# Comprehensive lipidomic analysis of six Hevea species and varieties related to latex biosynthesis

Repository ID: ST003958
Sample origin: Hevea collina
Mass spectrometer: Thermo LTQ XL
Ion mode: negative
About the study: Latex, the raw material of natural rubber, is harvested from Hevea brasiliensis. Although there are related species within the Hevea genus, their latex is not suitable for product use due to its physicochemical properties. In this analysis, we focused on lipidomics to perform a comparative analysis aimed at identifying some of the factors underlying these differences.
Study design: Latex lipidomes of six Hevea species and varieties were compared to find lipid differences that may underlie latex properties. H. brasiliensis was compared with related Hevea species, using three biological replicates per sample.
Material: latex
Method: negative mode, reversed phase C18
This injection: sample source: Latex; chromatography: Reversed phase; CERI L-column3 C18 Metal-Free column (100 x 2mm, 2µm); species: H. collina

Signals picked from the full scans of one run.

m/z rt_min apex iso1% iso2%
543.1 2.04 7.8e3 - -
1146.0 2.09 2.4e3 - -
880.4 2.13 2.1e3 - -
485.1 2.23 2.2e3 - -
210.9 2.27 3.3e3 - -
425.1 2.39 7.0e3 - -
233.2 2.40 7.1e3 - -
501.1 2.45 9.7e3 43 -
250.1 2.45 2.3e3 - -
233.2 2.56 6.9e3 - -
1129.3 2.61 7.4e3 - -
233.2 2.71 6.3e3 - -
502.1 2.78 2.1e3 - -
249.1 2.83 1.6e4 16 -
538.0 2.83 2.8e3 - -
501.2 2.83 2.4e3 - -
529.2 2.86 5.8e3 - -
210.9 2.91 2.1e3 - -
544.1 2.95 2.7e3 - -
250.2 3.15 1.9e3 - -
1146.0 3.22 2.8e3 - -
502.1 3.24 2.9e3 - -
425.1 3.25 2.5e3 - -
298.9 3.43 1.8e3 - -
233.2 3.46 6.8e3 - -
1190.6 3.53 2.1e3 - -
250.2 3.55 2.6e3 - -
641.1 3.74 1.3e4 - -
1146.0 3.81 2.7e3 - -
210.9 3.85 3.9e3 - -
1129.3 3.95 7.4e3 - -
501.1 4.04 6.5e3 41 -
210.9 4.04 2.0e3 - -
425.1 4.05 2.3e3 - -
642.1 4.11 4.6e3 - -
210.9 4.11 2.7e3 - -
425.1 4.15 2.5e3 - -
233.2 4.16 7.3e3 - -
643.1 4.16 2.1e3 - -
1262.7 4.23 2.6e3 - -
